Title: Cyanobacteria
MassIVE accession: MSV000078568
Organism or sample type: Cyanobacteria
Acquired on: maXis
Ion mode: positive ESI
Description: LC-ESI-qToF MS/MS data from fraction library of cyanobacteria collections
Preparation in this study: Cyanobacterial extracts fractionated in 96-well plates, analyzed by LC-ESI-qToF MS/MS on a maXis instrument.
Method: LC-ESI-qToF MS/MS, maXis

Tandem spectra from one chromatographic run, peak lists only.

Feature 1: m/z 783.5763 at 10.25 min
mass	intensity
281.170	33
301.142	35
391.277	39
393.295	999
394.297	263
395.303	61
413.264	659
414.265	190
780.581	30

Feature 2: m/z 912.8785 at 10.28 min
mass	intensity
95.088	42
158.966	36
226.953	65
260.237	35
331.118	36
388.848	32
414.262	33
519.502	34
521.345	34
522.594	999
523.597	460
524.605	157
909.555	33
910.657	88

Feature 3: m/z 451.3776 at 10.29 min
mass	intensity
143.086	44
161.130	36
215.104	34
269.871	38
300.911	35
301.141	36
318.925	37
340.241	35
375.291	34
413.265	697
413.341	40
414.271	46
416.762	46
451.376	999

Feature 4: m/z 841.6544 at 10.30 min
mass	intensity
226.950	168
235.033	59
294.941	66
301.139	83
339.247	60
413.264	999
414.271	217
430.913	83
451.375	723
452.382	188
566.883	102
776.455	68
838.589	67
841.657	65

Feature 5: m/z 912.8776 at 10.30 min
mass	intensity
193.100	67
211.077	66
226.950	119
335.206	66
361.190	69
413.262	92
522.595	999
523.412	70
523.599	401
524.602	97
671.871	76
712.751	69
909.657	130
910.655	98

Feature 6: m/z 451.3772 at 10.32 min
mass	intensity
95.082	58
245.095	78
252.741	87
321.315	69
343.761	63
347.249	67
373.301	67
391.191	58
409.187	58
413.269	353
413.349	58
414.274	88
449.292	67
451.376	999

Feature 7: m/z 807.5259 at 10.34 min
mass	intensity
226.956	242
294.947	164
363.252	107
413.263	152
414.266	135
497.314	296
569.342	311
637.395	109
638.412	144
677.421	114
719.438	359
720.446	130
805.413	109
807.521	999

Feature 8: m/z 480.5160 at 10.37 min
mass	intensity
163.112	101
228.234	113
256.266	111
315.233	86
331.220	90
413.263	176
413.308	109
414.272	122
415.277	97
423.351	92
439.136	92
468.105	109
478.796	94
480.516	999

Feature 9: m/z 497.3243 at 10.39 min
mass	intensity
158.963	71
226.952	316
286.134	27
294.936	62
342.039	28
358.382	29
362.933	66
397.162	29
437.302	71
444.846	26
494.565	555
495.300	239
495.568	233
497.324	999

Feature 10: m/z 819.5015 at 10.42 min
mass	intensity
226.952	273
243.077	77
299.225	63
361.134	58
362.930	56
432.167	56
517.275	117
518.276	93
534.801	64
543.289	93
640.543	58
754.324	63
817.511	79
819.501	999

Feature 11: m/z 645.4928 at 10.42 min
mass	intensity
84.059	98
226.953	154
248.939	92
259.115	92
306.892	90
351.199	96
375.904	94
385.234	86
442.865	142
444.871	94
499.253	92
510.883	88
643.449	122
645.489	999

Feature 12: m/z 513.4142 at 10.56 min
mass	intensity
226.948	90
242.923	57
306.895	74
308.882	64
362.933	61
453.782	57
471.101	100
510.343	110
510.540	58
510.573	75
510.849	72
511.332	91
511.400	95
513.413	999

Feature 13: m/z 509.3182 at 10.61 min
mass	intensity
158.960	52
226.950	29
230.040	30
252.867	29
256.260	30
268.307	34
294.213	32
298.176	29
306.900	36
413.266	59
492.551	36
507.343	36
507.386	32
509.315	999

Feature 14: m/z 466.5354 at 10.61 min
mass	intensity
158.965	66
177.024	58
195.080	73
284.812	61
313.888	54
324.330	54
339.031	54
397.063	75
425.335	100
429.313	58
446.287	59
449.771	75
463.397	51
466.534	999

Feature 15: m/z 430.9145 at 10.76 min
mass	intensity
131.088	72
158.964	117
182.887	44
226.952	999
227.953	55
252.879	45
268.996	46
294.942	55
320.857	86
331.300	44
351.270	47
409.921	44
429.322	97
429.369	128

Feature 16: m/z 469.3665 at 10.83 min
mass	intensity
242.224	30
264.932	29
286.046	28
311.266	28
385.942	28
466.323	47
466.535	421
466.818	42
467.320	34
467.363	31
467.411	53
467.536	476
467.788	32
469.364	999

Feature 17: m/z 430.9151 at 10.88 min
mass	intensity
90.974	48
158.962	177
213.164	50
226.951	999
227.952	65
275.173	52
276.184	42
295.244	44
315.193	48
320.863	54
350.963	58
369.135	43
428.731	43
429.369	145

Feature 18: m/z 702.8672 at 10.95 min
mass	intensity
158.961	127
226.950	410
281.322	95
335.223	97
362.927	360
430.913	999
431.912	105
498.898	236
634.887	100
643.462	129
699.462	148
699.536	117
700.489	119
701.319	97

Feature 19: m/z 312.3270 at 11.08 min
mass	intensity
96.085	75
108.947	75
137.099	72
158.966	132
226.954	68
235.131	60
242.913	70
244.105	79
261.798	89
310.123	60
310.170	67
310.309	67
312.327	999

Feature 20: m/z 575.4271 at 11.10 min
mass	intensity
158.965	106
184.892	77
193.206	75
226.953	168
336.939	72
453.340	77
540.355	77
572.399	97
572.574	74
573.405	147
573.472	77
573.495	78
573.503	103
575.428	999

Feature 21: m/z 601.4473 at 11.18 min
mass	intensity
226.952	269
291.192	163
292.209	97
343.252	95
347.217	126
352.806	113
363.935	89
517.378	87
532.440	117
599.368	163
599.428	156
599.478	126
599.527	93
601.445	999

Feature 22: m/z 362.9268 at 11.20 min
mass	intensity
90.976	77
158.966	538
158.993	77
162.046	73
226.952	999
227.038	75
228.955	69
232.116	69
249.147	82
303.160	84
360.231	91
360.269	89
361.148	146
361.190	125

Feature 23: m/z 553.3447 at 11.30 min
mass	intensity
201.132	63
209.038	72
216.924	78
294.944	56
441.214	116
497.280	999
497.347	73
498.281	410
499.295	55
508.536	81
550.629	292
551.360	90
551.469	58
551.636	192

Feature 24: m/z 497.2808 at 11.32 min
mass	intensity
125.130	56
158.963	207
226.952	469
226.993	60
230.932	57
242.244	60
362.926	149
453.303	58
494.564	999
495.284	65
495.357	67
495.403	129
495.570	694
497.277	76

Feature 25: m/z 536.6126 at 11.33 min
mass	intensity
142.934	86
144.937	92
159.116	90
284.349	104
299.346	78
303.801	98
354.381	84
494.530	114
495.348	88
524.819	96
533.323	155
533.365	127
534.434	96
536.613	999

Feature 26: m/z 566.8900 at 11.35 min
mass	intensity
158.963	269
226.950	999
282.338	81
294.938	92
362.922	395
363.927	147
427.332	96
430.911	213
498.324	80
521.377	78
544.408	81
564.334	78
564.440	89
564.588	92

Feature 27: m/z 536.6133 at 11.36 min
mass	intensity
254.290	64
258.894	74
282.308	66
320.858	71
324.322	64
440.733	69
442.963	72
453.814	82
489.795	72
492.543	66
499.382	74
533.370	66
533.798	72
536.610	999

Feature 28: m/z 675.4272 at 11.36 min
mass	intensity
191.115	96
214.176	83
226.959	96
235.130	85
249.118	98
362.927	107
543.359	85
633.380	87
637.511	83
672.320	111
672.493	105
673.447	85
673.494	115
675.422	999

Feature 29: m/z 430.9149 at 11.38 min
mass	intensity
109.063	58
158.964	410
207.068	62
226.952	999
228.950	162
294.939	113
333.276	61
362.923	77
397.078	58
428.223	65
428.318	141
428.455	62
429.234	61
429.318	94

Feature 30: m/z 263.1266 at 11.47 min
mass	intensity
180.986	147
220.104	63
229.853	60
233.123	59
242.280	70
261.027	71
261.130	812
263.125	999

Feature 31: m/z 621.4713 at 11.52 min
mass	intensity
138.026	64
211.060	56
291.202	49
295.154	42
352.897	41
394.262	67
407.278	57
421.284	61
477.349	40
507.376	41
619.366	133
619.438	51
619.864	57
621.470	999

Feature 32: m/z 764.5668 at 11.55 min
mass	intensity
158.967	145
214.180	96
226.950	168
257.114	92
264.270	129
301.236	100
362.926	104
430.915	161
542.831	98
599.382	92
612.685	118
761.075	96
762.448	121
764.568	999

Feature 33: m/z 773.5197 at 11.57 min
mass	intensity
109.105	72
158.965	197
226.955	291
362.927	105
430.916	236
497.313	200
498.325	70
498.903	240
517.277	69
518.283	71
566.892	251
568.900	75
634.871	120
773.521	999

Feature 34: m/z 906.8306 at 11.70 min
mass	intensity
158.963	278
158.987	130
203.194	120
226.949	999
379.920	128
430.917	145
498.900	169
590.270	122
602.460	126
634.889	205
702.858	212
770.855	173
838.852	180
903.700	163

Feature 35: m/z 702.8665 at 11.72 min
mass	intensity
158.964	270
226.950	999
289.101	80
362.928	233
406.462	97
430.916	649
431.935	80
498.899	188
615.393	78
634.854	98
638.420	83
700.415	80
700.543	87
700.925	92

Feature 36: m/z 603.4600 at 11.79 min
mass	intensity
156.112	84
158.964	72
160.973	80
164.919	121
226.952	83
284.294	70
292.198	73
294.191	70
330.849	69
464.532	69
499.430	94
503.262	69
595.212	73
603.455	999

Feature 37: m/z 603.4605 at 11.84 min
mass	intensity
226.951	75
284.278	29
291.192	129
292.196	40
313.275	33
362.930	34
401.944	28
430.916	50
437.513	27
583.435	51
600.360	39
601.455	37
601.531	40
603.459	999

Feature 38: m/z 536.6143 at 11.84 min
mass	intensity
105.068	68
164.107	71
189.095	94
283.279	90
336.926	77
442.293	75
466.259	73
469.307	117
493.564	80
520.573	95
533.845	70
534.326	77
534.565	121
536.612	999

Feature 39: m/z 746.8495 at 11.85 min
mass	intensity
158.968	68
446.897	85
467.269	100
469.289	89
693.352	120
702.871	72
709.381	999
710.382	315
711.379	235
742.548	67
742.802	67
743.455	76
744.493	72
746.842	346

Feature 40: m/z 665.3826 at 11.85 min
mass	intensity
145.141	70
158.963	212
191.107	241
213.087	203
214.090	67
226.953	314
362.929	146
364.238	66
377.213	82
430.912	134
662.436	86
663.409	89
663.469	96
665.382	999

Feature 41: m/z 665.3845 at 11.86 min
mass	intensity
108.056	44
158.963	51
191.109	64
213.087	129
226.951	139
362.928	124
377.204	27
377.230	35
430.914	103
498.900	47
623.378	33
663.376	26
663.460	39
665.382	999

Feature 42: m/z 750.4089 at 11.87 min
mass	intensity
226.951	122
430.917	55
653.334	49
694.355	66
709.144	46
709.380	999
709.453	70
710.381	360
710.490	52
711.381	648
712.384	285
746.846	101
747.848	129
750.413	77

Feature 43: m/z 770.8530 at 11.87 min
mass	intensity
123.099	117
158.963	538
226.951	999
228.967	113
264.850	109
355.292	105
362.927	352
363.935	124
417.013	109
430.913	303
498.901	354
529.129	111
634.877	186
704.620	128

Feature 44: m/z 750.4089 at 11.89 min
mass	intensity
226.950	72
655.322	37
693.354	60
709.382	999
710.385	491
711.381	713
712.382	205
713.388	70
746.847	83
747.855	53
748.601	44
750.405	34

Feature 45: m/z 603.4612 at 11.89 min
mass	intensity
95.086	97
142.946	102
226.950	168
261.126	87
284.299	134
291.191	464
313.278	98
429.327	87
431.917	98
462.974	87
570.350	87
572.326	83
583.589	85
603.459	999

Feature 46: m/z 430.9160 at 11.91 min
mass	intensity
74.011	60
158.963	181
190.897	66
226.951	999
227.951	109
294.939	91
309.884	72
333.240	68
414.215	68
428.235	134
428.308	77
429.243	137
429.324	113
429.383	63

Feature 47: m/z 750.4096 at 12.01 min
mass	intensity
693.346	33
709.379	999
710.383	448
711.378	480
712.381	166
713.384	36

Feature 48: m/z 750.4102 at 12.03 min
mass	intensity
709.380	999
710.384	422
711.380	455
712.381	153
713.382	41

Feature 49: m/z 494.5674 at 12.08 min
mass	intensity
158.963	28
226.950	132
242.291	19
270.312	16
294.941	11
362.927	36
381.306	13
428.851	11
471.807	12
492.266	12
492.431	14
492.489	13
492.549	16
494.566	999

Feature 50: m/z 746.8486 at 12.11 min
mass	intensity
693.342	49
709.378	999
710.381	310
711.381	105
746.844	48

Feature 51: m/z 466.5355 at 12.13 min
mass	intensity
158.963	27
168.068	16
213.251	15
226.950	38
242.284	18
242.922	20
319.104	14
352.330	17
426.242	15
461.659	21
463.461	19
463.776	19
464.506	19
466.535	999

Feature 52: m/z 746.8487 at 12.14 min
mass	intensity
693.346	39
694.348	39
709.381	999
709.484	35
710.384	260
711.385	187
746.850	82

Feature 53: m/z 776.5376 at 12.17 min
mass	intensity
109.109	168
309.108	174
335.257	156
371.164	217
430.909	202
450.097	159
497.305	339
520.352	156
550.109	171
773.360	293
773.524	177
773.880	220
774.871	275
776.535	999

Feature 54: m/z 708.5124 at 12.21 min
mass	intensity
226.945	182
371.160	118
439.202	513
440.202	146
495.264	916
496.267	484
551.325	450
552.326	199
663.448	985
664.450	450
665.458	263
667.352	136
706.126	176
708.506	999

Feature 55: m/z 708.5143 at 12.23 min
mass	intensity
226.951	124
439.204	285
440.203	199
495.265	999
496.267	496
551.323	786
552.336	253
607.391	183
608.389	122
663.450	539
664.459	272
665.453	107
706.476	125
708.510	899

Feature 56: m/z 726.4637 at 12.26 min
mass	intensity
685.439	999
686.441	370
687.444	100

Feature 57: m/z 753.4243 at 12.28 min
mass	intensity
213.088	84
226.950	105
685.436	999
686.440	366
686.567	53
687.443	86
689.438	66
693.352	57
709.381	570
710.377	273
711.382	421
712.378	199
713.388	89
750.466	56

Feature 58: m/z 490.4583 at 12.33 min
mass	intensity
133.055	238
218.917	195
226.963	214
227.960	176
242.287	176
265.080	205
286.822	214
464.380	214
469.804	171
486.494	176
487.192	185
487.350	200
488.343	214
490.463	999

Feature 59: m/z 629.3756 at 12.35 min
mass	intensity
226.950	262
340.339	65
362.926	294
430.915	591
490.461	69
498.902	107
566.894	140
625.640	128
626.509	90
626.640	90
627.416	134
627.475	99
627.658	73
629.376	999

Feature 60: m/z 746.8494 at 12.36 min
mass	intensity
158.961	157
174.107	95
226.951	178
242.923	119
362.926	178
430.923	165
495.268	115
498.898	178
693.335	115
709.383	999
710.382	439
744.686	144
745.339	100
746.849	335

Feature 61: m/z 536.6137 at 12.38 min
mass	intensity
158.967	69
226.949	62
254.284	77
284.302	91
336.225	65
466.245	86
492.544	65
533.351	82
533.779	61
534.337	87
534.409	77
534.564	86
534.996	66
536.611	999

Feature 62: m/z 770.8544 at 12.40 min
mass	intensity
158.964	204
192.982	95
226.953	999
227.954	122
362.927	200
430.913	328
467.527	115
492.556	111
498.899	324
566.884	385
567.903	129
568.924	97
634.875	262
694.836	102

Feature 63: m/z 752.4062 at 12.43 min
mass	intensity
158.963	83
226.950	367
315.042	100
456.844	104
685.438	160
686.437	131
709.196	87
709.380	999
710.381	641
711.382	599
712.380	216
713.381	95
749.494	102
750.475	104

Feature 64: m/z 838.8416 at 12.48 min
mass	intensity
226.952	999
294.937	118
362.923	253
362.978	105
430.916	245
438.113	103
498.898	135
566.890	400
634.876	137
636.941	116
702.860	371
703.865	105
770.851	162
835.620	99

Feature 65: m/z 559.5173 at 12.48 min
mass	intensity
158.967	61
226.952	109
284.922	72
287.131	60
326.682	72
352.894	111
362.927	88
363.926	64
422.953	77
430.914	63
434.898	84
516.503	85
557.431	79
559.515	999

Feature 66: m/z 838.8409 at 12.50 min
mass	intensity
158.964	138
226.950	999
291.206	120
309.163	80
362.927	147
363.935	93
430.917	322
498.900	92
553.188	84
566.892	303
567.888	126
634.876	164
702.864	291
703.867	80
